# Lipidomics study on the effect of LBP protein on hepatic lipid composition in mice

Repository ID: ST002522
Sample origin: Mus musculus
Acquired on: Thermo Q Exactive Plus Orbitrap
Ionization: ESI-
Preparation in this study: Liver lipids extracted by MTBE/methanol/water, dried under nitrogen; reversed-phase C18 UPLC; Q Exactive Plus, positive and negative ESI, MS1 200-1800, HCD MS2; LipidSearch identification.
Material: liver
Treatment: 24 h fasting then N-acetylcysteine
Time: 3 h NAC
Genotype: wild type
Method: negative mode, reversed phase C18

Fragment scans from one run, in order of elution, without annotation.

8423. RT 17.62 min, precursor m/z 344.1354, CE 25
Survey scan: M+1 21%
196.4136 40
199.4598 42
208.0651 89
227.3893 53
227.4126 100
301.2195 77

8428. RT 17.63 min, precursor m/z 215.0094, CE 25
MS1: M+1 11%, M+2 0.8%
182.8585 1
215.0092 100

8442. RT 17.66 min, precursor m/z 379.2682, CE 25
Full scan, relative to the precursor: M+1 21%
100.8544 38
120.9211 38
174.9554 100
185.8538 39
296.2929 40
301.2160 49
368.8654 41

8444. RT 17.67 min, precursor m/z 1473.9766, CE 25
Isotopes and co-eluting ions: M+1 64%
78.9578 19
152.9948 21
226.8316 27
226.8546 47
279.2334 100
301.2126 35
415.2270 28
837.7144 19
1343.2786 21
1473.9635 74

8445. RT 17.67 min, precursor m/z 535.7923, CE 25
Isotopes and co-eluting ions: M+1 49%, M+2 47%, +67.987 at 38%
97.0977 40
301.2274 56
329.7866 100
405.7931 41

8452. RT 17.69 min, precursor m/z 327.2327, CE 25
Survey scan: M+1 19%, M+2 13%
75.0077 60
85.0661 45
112.9300 45
138.0109 60
170.8749 46
283.2441 100
301.2122 77

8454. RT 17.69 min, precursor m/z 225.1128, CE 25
137.0958 17
163.1120 21
163.8873 18
164.8944 36
181.0861 16
181.1229 25
181.1592 16
192.8892 18
207.1017 24
225.1124 100

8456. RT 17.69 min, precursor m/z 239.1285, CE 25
99.8595 12
102.9556 100
154.0636 19
195.1381 80
195.1733 11
206.9420 11
223.0256 17
239.1283 44

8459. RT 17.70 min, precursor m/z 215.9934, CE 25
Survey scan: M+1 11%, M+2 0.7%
144.0078 2
157.8625 1
215.9931 100

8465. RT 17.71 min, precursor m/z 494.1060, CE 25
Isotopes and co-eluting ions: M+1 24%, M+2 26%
142.1805 7
149.0927 8
220.8542 10
222.8492 22
232.0225 9
249.2733 8
257.8304 9
456.1316 54
458.1300 100
494.1049 68

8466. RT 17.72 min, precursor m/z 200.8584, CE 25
97.0286 4
99.9246 10
115.9196 5
139.0754 5
139.1118 15
157.0862 8
158.8918 16
183.0656 4
183.1023 7
200.8584 100

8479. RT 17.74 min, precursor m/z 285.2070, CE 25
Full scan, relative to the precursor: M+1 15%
75.0077 23
285.2070 100

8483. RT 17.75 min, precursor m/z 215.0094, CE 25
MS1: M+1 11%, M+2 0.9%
182.8590 1
215.0092 100

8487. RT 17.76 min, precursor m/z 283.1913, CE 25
221.1919 60
242.7385 31
265.1815 100

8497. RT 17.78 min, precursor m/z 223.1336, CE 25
99.9250 17
146.8975 37
154.8975 15
161.8848 52
162.8924 74
179.0711 19
179.1074 29
190.8875 64
199.8506 16
223.1333 100

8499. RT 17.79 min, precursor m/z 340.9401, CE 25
75.0076 74
85.0407 22
115.9198 65
158.9748 69
222.8401 100
239.0407 40
281.0879 71
283.2639 51
297.2437 67
301.2211 99

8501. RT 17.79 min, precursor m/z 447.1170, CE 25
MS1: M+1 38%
83.1488 86
87.7452 77
102.2548 86
128.5551 85
164.7363 91
290.8802 100

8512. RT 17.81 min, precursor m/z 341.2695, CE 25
75.0077 100
115.9198 58
158.9750 23
222.8402 65
239.0419 33
281.0886 35
283.2642 30
297.2435 51
301.1984 40
301.2419 53

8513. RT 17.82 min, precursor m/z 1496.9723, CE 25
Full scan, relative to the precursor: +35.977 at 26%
279.2327 81
280.2346 41
301.2255 100
415.2250 57
494.5329 28
1263.4775 29
1421.8936 33

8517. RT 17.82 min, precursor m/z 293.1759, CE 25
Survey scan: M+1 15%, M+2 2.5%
193.1592 13
208.0646 9
220.1461 18
221.1543 73
229.1502 2
236.0648 2
236.1050 100
249.1863 8
293.1779 66

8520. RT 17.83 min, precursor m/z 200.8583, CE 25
97.0283 3
99.9247 14
115.9198 4
139.0753 6
139.1120 16
157.0864 6
157.1229 3
158.8921 14
183.1019 8
200.8582 100

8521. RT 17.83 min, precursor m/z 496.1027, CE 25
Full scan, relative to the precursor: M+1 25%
222.8501 25
458.1295 100
460.1295 73
496.1035 58

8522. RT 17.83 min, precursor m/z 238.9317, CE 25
102.9558 100
195.1039 14
195.1382 68
206.9452 12
221.7797 12
223.0280 19

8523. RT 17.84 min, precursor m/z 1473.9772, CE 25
110.9375 28
205.0334 31
279.2330 100
301.2129 47
301.2491 27
344.9343 22
415.2290 51
476.6551 24
721.4691 24
1473.9713 42

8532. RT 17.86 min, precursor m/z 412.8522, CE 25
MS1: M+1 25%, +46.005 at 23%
75.9959 31
110.9343 48
204.0333 33
209.1630 31
226.8514 100
301.2340 43
306.8841 38
356.8606 75

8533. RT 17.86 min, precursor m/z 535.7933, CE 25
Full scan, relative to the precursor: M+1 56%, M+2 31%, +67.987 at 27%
106.3819 38
133.6969 44
231.3532 46
329.7851 100
408.0036 47

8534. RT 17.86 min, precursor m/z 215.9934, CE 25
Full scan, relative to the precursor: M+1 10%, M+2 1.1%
125.8727 1
144.0081 2
157.8625 1
215.9931 100

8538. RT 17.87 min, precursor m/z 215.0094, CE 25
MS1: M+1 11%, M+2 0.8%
182.8588 1
215.0092 100

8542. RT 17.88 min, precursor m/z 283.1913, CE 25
101.0042 31
200.8912 26
221.1913 37
239.2000 68
265.1813 100

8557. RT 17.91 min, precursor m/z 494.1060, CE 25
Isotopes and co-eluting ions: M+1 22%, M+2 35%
144.9017 7
220.8525 13
221.9012 10
222.8492 26
227.1324 17
301.2183 11
456.1328 56
458.1295 100
473.8391 6
494.1061 66

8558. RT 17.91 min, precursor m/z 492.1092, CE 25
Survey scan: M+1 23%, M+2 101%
117.0294 3
141.8520 4
220.8528 18
310.9969 3
450.0847 3
456.1324 100
492.1090 44

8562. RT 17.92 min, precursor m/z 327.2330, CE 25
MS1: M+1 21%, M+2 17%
75.0076 53
106.9020 35
283.2418 100

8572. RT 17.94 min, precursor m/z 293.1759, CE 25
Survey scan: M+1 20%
193.1594 15
208.0642 10
220.1461 18
221.1292 2
221.1541 72
236.0771 2
236.1050 100
236.1330 3
249.1867 9
293.1775 67

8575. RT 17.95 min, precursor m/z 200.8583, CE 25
97.0282 4
99.9246 14
115.9198 4
139.0755 6
139.1117 13
157.0861 6
158.8923 16
183.0659 3
183.1020 9
200.8583 100

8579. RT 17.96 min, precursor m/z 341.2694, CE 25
75.0075 100
100.9964 28
115.9194 54
158.9747 69
222.8404 93
239.0403 74
281.0883 81
283.2647 34
297.2430 95
301.2224 45

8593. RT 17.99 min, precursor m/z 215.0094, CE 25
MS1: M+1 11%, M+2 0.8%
182.8598 1
215.0093 100

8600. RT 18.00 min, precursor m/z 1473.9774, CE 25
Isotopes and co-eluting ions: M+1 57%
152.9943 30
224.9320 31
279.2314 100
301.2218 100
415.2271 46
440.0209 33
605.2928 36
636.2245 31
1432.5165 31
1473.9739 78

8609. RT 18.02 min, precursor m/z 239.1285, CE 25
75.9722 14
102.9557 99
154.0629 21
177.0910 15
186.0676 17
195.1015 20
195.1388 100
223.0293 21
233.7683 14
239.1271 71

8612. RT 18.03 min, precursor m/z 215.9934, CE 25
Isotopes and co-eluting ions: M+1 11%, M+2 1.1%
125.8722 1
144.0078 2
157.8621 1
215.9928 100

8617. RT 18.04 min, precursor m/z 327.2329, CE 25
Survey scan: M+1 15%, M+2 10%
75.0076 90
90.1104 31
185.0138 33
227.1014 100
242.9659 38
281.2437 36
283.2431 97
301.2112 49

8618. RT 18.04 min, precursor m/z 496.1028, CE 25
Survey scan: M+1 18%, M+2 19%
150.0261 12
175.0152 10
224.8460 16
301.2044 12
458.1299 100
460.1279 68
496.1035 88

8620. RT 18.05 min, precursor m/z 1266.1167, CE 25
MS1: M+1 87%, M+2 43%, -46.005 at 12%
144.8895 9
197.9267 8
226.8495 25
301.2269 16
310.3094 9
335.6812 9
368.3002 13
449.4337 9
608.5442 9
610.5599 100

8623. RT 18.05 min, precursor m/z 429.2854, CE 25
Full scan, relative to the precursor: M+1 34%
83.0491 36
91.9379 32
99.0074 100
227.2092 67
227.2307 35
301.2270 81
397.8403 41

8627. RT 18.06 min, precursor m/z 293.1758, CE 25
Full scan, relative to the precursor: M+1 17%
193.1593 19
201.0613 2
208.0643 11
220.1463 19
221.1542 69
236.0773 3
236.1049 100
249.1854 6
293.1779 69

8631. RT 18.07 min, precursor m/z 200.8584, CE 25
97.0288 4
99.9247 15
115.9194 4
139.0756 7
139.1121 17
157.0865 9
158.8918 17
183.0656 5
183.1019 11
200.8583 100

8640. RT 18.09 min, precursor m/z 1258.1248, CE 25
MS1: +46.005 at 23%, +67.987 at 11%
92.0415 4
95.0987 4
144.9163 5
168.0639 5
301.2439 8
303.9594 4
432.0318 4
1258.1252 100

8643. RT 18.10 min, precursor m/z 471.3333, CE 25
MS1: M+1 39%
75.9222 36
97.0649 32
113.0230 32
227.1328 100
301.2291 90

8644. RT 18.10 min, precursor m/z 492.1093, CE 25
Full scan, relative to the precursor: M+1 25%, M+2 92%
92.1278 3
146.8944 3
220.8536 20
251.2534 3
254.2641 3
308.1189 3
456.1327 100
492.1089 45

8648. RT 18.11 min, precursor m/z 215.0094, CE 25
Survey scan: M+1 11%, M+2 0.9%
182.8602 1
215.0092 100

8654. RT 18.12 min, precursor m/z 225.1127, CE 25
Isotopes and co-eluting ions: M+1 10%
99.9249 23
153.1287 16
163.8871 16
164.8948 32
178.8335 32
181.0868 25
181.1236 27
181.1585 17
207.1023 24
225.1130 100

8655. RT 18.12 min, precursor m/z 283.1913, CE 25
152.1489 44
239.2025 45
240.8700 48
265.1813 100

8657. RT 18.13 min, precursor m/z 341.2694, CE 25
75.0075 100
115.9197 39
158.9749 32
222.8406 45
236.0598 17
238.2757 17
239.0404 26
281.0881 48
283.2633 24
297.2438 60

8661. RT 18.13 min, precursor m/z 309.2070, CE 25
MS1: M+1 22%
149.0963 100
167.1064 32
174.9553 48
197.2218 27
222.8491 49
249.2246 31
258.9323 28
278.9172 26
293.2112 67
301.2328 72

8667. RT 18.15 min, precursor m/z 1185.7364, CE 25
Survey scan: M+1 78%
152.9953 92
179.9682 27
279.2330 100
290.0807 25
301.2212 43
415.2295 39
433.2357 80
695.4612 48
1068.9003 28
1185.7440 62

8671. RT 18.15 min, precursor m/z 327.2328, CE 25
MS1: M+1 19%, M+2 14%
75.0072 48
80.1053 18
115.9197 18
180.1197 17
229.1973 23
283.2436 63
327.2282 100

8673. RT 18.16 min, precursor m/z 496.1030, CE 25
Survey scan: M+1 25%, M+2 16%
76.0350 8
144.9090 9
206.2538 9
222.8501 27
301.2274 16
418.9894 11
458.1302 100
460.1290 69
480.1434 11
496.1018 88

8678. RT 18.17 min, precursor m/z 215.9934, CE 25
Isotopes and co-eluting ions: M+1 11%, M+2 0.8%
125.8724 1
144.0084 2
157.8622 1
215.9931 100

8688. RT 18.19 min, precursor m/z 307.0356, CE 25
80.1809 7
98.2751 8
102.9559 43
307.0355 100

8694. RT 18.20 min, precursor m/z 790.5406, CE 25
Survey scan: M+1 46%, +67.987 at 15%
100.1336 11
162.0965 10
226.7599 21
283.2689 71
301.2131 22
327.2329 100
459.1672 11
790.5336 55

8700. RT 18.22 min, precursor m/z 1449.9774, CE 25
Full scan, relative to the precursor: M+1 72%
78.9578 22
152.9949 38
279.2324 100
280.2363 23
281.2467 18
301.2249 34
415.2259 45
695.4675 20
697.4778 23
1449.9786 38

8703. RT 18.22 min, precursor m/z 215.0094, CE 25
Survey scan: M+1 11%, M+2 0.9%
182.8586 1
215.0092 100

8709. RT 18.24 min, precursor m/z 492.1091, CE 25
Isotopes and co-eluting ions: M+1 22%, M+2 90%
203.0351 2
220.8526 26
230.9377 3
427.7469 2
456.0578 4
456.1320 100
492.1085 49

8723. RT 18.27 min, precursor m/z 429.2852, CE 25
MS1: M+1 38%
99.0074 100
187.2403 41
248.9600 43
301.2179 47
408.1862 42
429.2830 62

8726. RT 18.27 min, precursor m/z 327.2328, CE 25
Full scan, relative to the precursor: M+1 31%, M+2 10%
273.2066 16
283.2418 48
327.2279 100

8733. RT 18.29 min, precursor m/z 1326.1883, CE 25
144.9012 46
271.2394 45
295.9640 42
301.2006 100
636.8317 44

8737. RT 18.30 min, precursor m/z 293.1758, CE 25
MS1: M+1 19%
110.9403 2
193.1590 15
208.0649 9
220.1460 17
221.1543 67
236.1050 100
236.1331 2
249.1872 8
293.1778 68

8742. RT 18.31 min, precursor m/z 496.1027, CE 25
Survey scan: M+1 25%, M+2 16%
144.9044 10
222.8494 20
224.8478 8
250.0804 10
301.1999 22
301.2414 22
458.1290 100
460.1252 78
496.1024 75

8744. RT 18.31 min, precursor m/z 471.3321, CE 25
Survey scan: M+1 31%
110.9376 43
113.0240 44
144.8921 62
153.0570 46
301.2409 100
355.9819 41
441.1649 56

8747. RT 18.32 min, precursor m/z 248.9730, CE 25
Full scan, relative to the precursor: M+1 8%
112.9845 1
248.9729 100

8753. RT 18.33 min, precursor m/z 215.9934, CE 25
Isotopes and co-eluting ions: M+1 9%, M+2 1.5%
125.8723 1
144.0087 2
157.8621 1
215.9929 100

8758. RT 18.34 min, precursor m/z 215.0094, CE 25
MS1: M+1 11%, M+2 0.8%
182.8594 2
215.0092 100

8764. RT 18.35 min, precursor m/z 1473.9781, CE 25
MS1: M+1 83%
128.1367 27
152.9953 33
279.2329 100
301.1987 42
301.2348 71
382.0256 30
415.2260 50
764.7322 30
865.0124 31
1415.0331 30

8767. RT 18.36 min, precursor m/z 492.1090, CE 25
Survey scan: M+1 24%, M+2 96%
217.8638 2
220.8527 18
456.0587 4
456.1325 100
492.1089 40

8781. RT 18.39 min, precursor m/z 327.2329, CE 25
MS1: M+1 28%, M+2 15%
75.0077 60
175.0250 29
255.2336 34
283.2422 100
301.2296 37

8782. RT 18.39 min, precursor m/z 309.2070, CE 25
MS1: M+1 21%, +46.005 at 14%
149.0964 100
195.9283 29
222.8491 83
293.2122 88

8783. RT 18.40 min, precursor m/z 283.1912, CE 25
79.9364 37
131.0329 51
221.1923 44
226.8532 43
240.8708 39
265.1808 100

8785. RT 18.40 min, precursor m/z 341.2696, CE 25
75.0076 100
115.9195 67
158.9747 47
222.8402 74
239.0400 62
281.0875 53
283.2647 35
297.2425 69
301.2198 61
341.2714 39

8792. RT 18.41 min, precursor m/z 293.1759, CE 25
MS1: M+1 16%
193.1421 2
193.1594 14
208.0648 10
220.1462 16
221.1541 72
236.0769 3
236.1050 100
236.1326 2
249.1854 8
293.1779 76

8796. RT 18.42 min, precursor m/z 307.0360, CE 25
102.9556 30
227.0313 16
227.0552 17
257.8641 8
301.2243 14
307.0355 100

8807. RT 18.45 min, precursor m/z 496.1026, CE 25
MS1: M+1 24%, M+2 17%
110.9360 8
222.8497 19
226.7556 24
301.2314 16
458.1291 100
460.1262 65
496.1022 71

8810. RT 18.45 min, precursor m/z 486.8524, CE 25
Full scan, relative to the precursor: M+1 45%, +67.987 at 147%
168.0509 31
187.9417 62
231.9306 39
301.2362 100

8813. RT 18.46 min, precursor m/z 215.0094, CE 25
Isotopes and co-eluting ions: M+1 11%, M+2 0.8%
182.8595 1
215.0093 100

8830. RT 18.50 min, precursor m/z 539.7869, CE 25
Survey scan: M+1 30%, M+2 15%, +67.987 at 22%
100.8866 28
187.9412 40
231.9332 37
235.9250 34
301.2224 100
417.2340 33

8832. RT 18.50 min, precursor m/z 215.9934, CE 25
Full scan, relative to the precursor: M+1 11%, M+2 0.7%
125.8724 1
144.0078 2
157.8620 1
215.9933 100

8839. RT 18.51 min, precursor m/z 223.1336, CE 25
146.8976 35
161.8845 48
162.8925 81
164.8349 22
176.8366 79
179.0710 16
179.1070 32
181.1220 27
190.8880 66
223.1335 100

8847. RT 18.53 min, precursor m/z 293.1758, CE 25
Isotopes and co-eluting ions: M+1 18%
193.1591 16
208.0640 11
220.1462 18
221.1541 73
229.1657 4
236.1048 100
249.1845 10
293.1777 75

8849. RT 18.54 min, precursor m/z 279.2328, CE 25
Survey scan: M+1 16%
192.8381 2
279.2326 100

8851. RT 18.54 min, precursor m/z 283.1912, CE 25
144.8962 45
221.1910 53
239.2010 49
240.8691 60
265.1802 100

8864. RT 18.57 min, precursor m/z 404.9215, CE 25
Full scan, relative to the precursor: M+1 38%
80.9694 30
202.9286 100
241.2417 40
301.2049 47
301.2379 42
362.8705 43

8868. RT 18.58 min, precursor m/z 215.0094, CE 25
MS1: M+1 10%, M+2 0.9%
182.8595 1
215.0092 100

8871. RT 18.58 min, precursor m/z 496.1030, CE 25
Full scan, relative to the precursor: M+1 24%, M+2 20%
222.8502 17
301.2160 27
426.1207 9
458.1302 100
460.1264 82
496.1032 86

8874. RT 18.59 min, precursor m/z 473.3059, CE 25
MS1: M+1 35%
75.9426 13
103.9898 14
141.9843 13
193.0252 13
213.8888 16
227.1496 28
301.2149 35
379.1116 13
473.3001 100

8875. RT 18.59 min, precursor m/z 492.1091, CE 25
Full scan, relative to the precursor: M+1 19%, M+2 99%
220.8527 22
281.2216 2
456.0582 4
456.1323 100
456.2084 2
492.1094 46

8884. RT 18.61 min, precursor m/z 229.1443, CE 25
92.9267 11
98.0451 5
162.8754 6
162.8926 7
167.1430 7
168.0299 8
185.9475 9
205.2577 7
211.1338 11
229.1438 100

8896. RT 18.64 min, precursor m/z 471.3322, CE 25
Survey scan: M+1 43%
78.6646 84
94.5580 90
101.0760 86
110.9362 100
124.5630 92
129.2220 86
177.5876 79
184.3521 84

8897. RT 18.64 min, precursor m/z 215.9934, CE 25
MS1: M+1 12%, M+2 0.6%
125.8722 1
144.0081 2
157.8629 1
215.9934 100

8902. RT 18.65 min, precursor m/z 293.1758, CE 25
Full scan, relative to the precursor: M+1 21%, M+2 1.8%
192.1158 2
193.1592 17
208.0636 12
220.1461 17
221.1542 71
236.0771 2
236.1050 100
249.1854 10
293.1778 80

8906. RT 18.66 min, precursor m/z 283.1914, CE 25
117.9697 34
168.0544 41
221.1883 59
239.2020 37
265.1806 100

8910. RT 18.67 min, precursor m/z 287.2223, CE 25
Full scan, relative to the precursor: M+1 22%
92.9268 13
109.5321 11
115.6108 11
126.2280 9
128.6502 9
160.6722 10
224.7142 11
287.2231 100

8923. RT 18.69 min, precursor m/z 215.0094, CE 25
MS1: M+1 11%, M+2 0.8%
182.8595 1
215.0092 100
